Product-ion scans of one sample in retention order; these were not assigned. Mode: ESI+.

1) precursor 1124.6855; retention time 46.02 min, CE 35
m/z: 994.694 995.591 1038.623 1065.616 1066.628 1105.623 1106.642
rel. int.: 6.4 7.0 4.4 65.7 100.0 14.0 25.7

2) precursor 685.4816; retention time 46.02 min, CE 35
m/z: 271.173 275.259 277.126 317.326 372.730 381.117 400.399 403.095 423.760 425.102 441.161 446.497 470.327 506.277 526.623 573.554 587.316 588.001 596.349 605.606 621.346 624.806 636.119 641.263 653.202 656.874 666.724 667.421 668.415
rel. int.: 11.1 17.8 11.5 10.5 7.2 5.4 29.9 18.1 47.9 7.1 8.9 14.3 6.9 11.4 9.7 61.4 70.2 9.2 12.3 29.8 36.8 43.6 18.0 11.0 100.0 6.3 14.9 34.2 11.3

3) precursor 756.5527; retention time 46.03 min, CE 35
m/z: 332.094 349.207 363.248 364.238 367.221 373.713 403.915 420.268 475.216 476.579 478.573 479.510 496.369 499.500 500.436 518.524 541.603 573.556 598.565 599.680 612.631 615.592 627.141 640.106 643.520 644.346 658.491 690.748 720.407 737.850 738.784
rel. int.: 3.7 5.9 8.7 12.4 15.1 8.7 3.9 7.0 3.7 24.3 32.1 6.0 38.3 9.2 100.0 5.0 6.2 7.8 11.7 53.0 37.5 10.1 17.2 15.9 39.2 54.9 42.3 8.7 3.9 35.5 6.2

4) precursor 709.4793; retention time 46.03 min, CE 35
m/z: 595.695 596.684 597.508 691.422
rel. int.: 4.3 9.9 100.0 3.1

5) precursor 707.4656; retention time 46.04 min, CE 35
m/z: 521.632 577.436 595.438 613.455
rel. int.: 3.1 3.5 100.0 3.8

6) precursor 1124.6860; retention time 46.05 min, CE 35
m/z: 994.553 995.670 1065.682 1066.663 1095.652 1096.680 1105.688 1106.660
rel. int.: 6.0 6.5 79.5 100.0 3.6 3.3 18.6 26.9

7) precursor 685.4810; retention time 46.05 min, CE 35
m/z: 241.242 324.239 335.305 371.212 376.420 402.385 420.206 423.089 425.216 426.333 430.078 435.170 464.233 473.539 476.146 478.449 498.459 536.370 565.198 571.841 572.793 573.432 583.664 587.632 593.238 605.719 609.373 616.493 625.083 625.772 639.447 649.791 651.075 653.345 657.474 667.307
rel. int.: 4.3 8.0 12.4 11.8 7.6 18.0 4.9 18.6 10.5 4.0 7.0 12.1 15.7 24.3 4.6 4.8 16.2 8.4 8.7 14.4 15.0 100.0 15.2 78.0 13.8 10.6 6.5 13.8 18.6 4.3 14.4 4.9 17.7 36.5 4.1 37.7

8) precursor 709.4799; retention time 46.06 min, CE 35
m/z: 523.311 579.787 595.619 597.377 611.525
rel. int.: 3.6 4.1 9.9 100.0 3.5

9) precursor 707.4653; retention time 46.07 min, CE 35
m/z: 577.417 595.444 613.486 689.445
rel. int.: 4.0 100.0 3.5 3.3

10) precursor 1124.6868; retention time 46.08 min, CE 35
m/z: 994.577 995.594 1037.666 1038.639 1065.668 1066.636 1095.749 1096.807 1105.662 1106.651
rel. int.: 5.1 7.3 3.5 3.4 65.0 100.0 3.3 3.2 16.5 25.0

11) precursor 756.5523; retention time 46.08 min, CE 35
m/z: 283.300 431.516 439.449 444.331 475.332 478.444 496.400 500.373 545.422 571.261 573.404 584.641 599.323 613.360 615.492 628.259 640.166 642.763 644.503 658.362 671.525 675.319 720.609 725.212 737.292 738.342
rel. int.: 15.4 23.8 15.9 9.5 40.4 26.4 88.1 96.0 15.1 11.4 6.4 3.6 4.3 5.5 6.5 44.4 21.3 6.8 100.0 10.9 6.8 10.4 5.5 25.0 22.1 22.8

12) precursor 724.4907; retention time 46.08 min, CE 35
m/z: 226.078 298.077 310.372 318.219 397.305 411.344 443.954 460.070 515.422 522.228 539.545 612.435 613.051 622.307 625.627 626.336 636.527 650.637 664.925 667.512 675.309 693.510
rel. int.: 39.3 14.3 88.3 16.2 37.6 26.5 31.9 100.0 14.6 14.3 10.6 52.2 36.1 16.8 20.7 23.5 46.7 6.9 45.5 59.4 38.2 18.2

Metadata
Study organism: Brassica oleracea var. capitata
Acquired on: LTQ-FT (Thermo Fisher Scientific)
This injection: tissue: leaf; cultivar: Kinkei201gou; organism: Brassica oleracea var. capitata
Project: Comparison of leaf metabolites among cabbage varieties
